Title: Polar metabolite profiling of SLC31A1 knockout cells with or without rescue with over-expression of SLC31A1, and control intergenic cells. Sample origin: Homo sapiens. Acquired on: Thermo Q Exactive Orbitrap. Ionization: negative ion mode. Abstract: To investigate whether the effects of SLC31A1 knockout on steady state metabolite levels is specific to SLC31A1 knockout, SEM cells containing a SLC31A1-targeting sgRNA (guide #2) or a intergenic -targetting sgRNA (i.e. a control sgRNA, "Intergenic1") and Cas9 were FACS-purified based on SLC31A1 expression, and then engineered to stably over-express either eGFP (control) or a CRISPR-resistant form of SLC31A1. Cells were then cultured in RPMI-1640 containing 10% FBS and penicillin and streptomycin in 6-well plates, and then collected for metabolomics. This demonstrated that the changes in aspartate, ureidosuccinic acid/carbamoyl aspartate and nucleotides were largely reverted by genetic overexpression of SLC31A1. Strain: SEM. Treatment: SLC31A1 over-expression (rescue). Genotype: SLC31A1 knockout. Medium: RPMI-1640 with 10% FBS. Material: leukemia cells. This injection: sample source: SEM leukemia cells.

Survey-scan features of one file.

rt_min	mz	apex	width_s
12.06	510.957	6.9e5	13
12.07	209.976	2.4e6	14
12.07	243.895	2.0e6	14
12.07	281.961	1.1e6	10
12.07	290.947	1.0e6	13
12.07	192.962	9.7e5	13
12.07	99.926	6.7e5	19
12.07	332.007	5.6e5	8
12.07	101.934	3.6e5	16
12.07	263.950	3.4e5	8
12.07	173.926	3.3e5	14
12.07	191.965	3.2e5	10
12.09	588.935	4.1e5	11
12.10	287.953	3.6e6	12
12.10	366.927	1.9e6	11
12.10	138.988	8.9e5	16
12.10	271.939	7.1e5	10
12.10	111.020	6.0e5	27
12.10	365.931	5.7e5	8
12.10	616.907	4.7e5	8
12.10	493.947	4.7e5	6
12.10	292.887	4.3e5	8
12.10	522.942	3.6e5	13
12.12	348.917	1.2e6	10
12.12	252.960	4.9e5	11
12.13	251.962	3.4e6	12
12.13	289.949	1.6e6	11
12.13	269.943	1.5e6	11
12.13	402.995	1.4e6	11
12.13	234.026	1.1e6	14
12.13	314.946	6.6e5	11
12.13	392.924	4.9e5	8
12.13	392.904	4.9e5	13
12.13	272.936	4.3e5	10
12.13	313.950	3.5e5	13
12.15	442.018	1.3e6	14
12.15	369.048	8.9e5	28
12.15	194.941	7.8e5	8
12.15	153.990	4.2e5	16
12.15	271.922	3.6e5	8
12.17	272.919	1.2e6	6
12.17	350.042	7.8e5	12
12.18	351.038	3.1e6	13
12.18	200.986	5.7e5	19
12.18	304.925	4.5e5	13
12.18	333.028	4.5e5	14
12.18	602.897	4.2e5	6
12.21	129.019	4.3e6	6
12.21	171.911	1.5e6	10
12.21	231.015	8.7e5	10
12.21	251.867	5.8e5	7
12.21	252.915	5.7e5	11
12.21	331.993	5.4e5	6
12.21	98.967	4.9e5	113
12.23	196.885	4.2e6	11
12.23	259.839	2.7e6	8
12.23	196.923	1.6e6	10
12.23	98.956	1.4e6	10
12.23	302.966	7.6e5	8
12.23	134.895	7.1e5	26
12.23	197.977	5.9e5	21
12.23	197.886	5.6e5	10
12.23	174.937	5.5e5	11
12.23	153.991	5.2e5	15
12.23	139.974	4.2e5	10
12.23	179.883	4.1e5	8
12.23	260.839	3.8e5	8
12.23	276.842	3.2e5	7
12.26	216.909	1.3e6	10
12.26	118.942	8.2e5	13
12.26	345.927	7.9e5	10
12.26	193.035	6.5e5	13
12.26	290.968	5.9e5	13
12.26	140.967	5.3e5	10
12.26	296.990	5.3e5	16
12.26	349.022	4.8e5	8
12.26	130.023	3.8e5	13
12.26	170.993	3.7e5	11
12.28	338.989	1.8e6	16
12.28	353.899	1.4e6	7
12.29	85.030	1.4e6	13
12.29	96.977	1.2e6	13
12.29	391.033	1.1e6	6
12.29	379.033	9.8e5	11
12.29	288.987	7.3e5	7
12.29	191.009	6.1e5	10
12.29	117.997	6.0e5	10
12.29	136.994	5.6e5	27
12.29	217.016	5.5e5	15
12.29	407.028	5.2e5	8
12.29	534.944	5.1e5	9
12.29	231.000	4.4e5	12
12.29	236.013	4.0e5	3
12.31	186.004	3.2e6	15
12.33	293.997	3.4e6	16
12.33	447.959	5.3e5	8
12.34	142.015	1.5e6	16
12.34	184.955	1.2e6	15
12.34	212.989	5.6e5	16
12.37	371.975	4.0e6	13
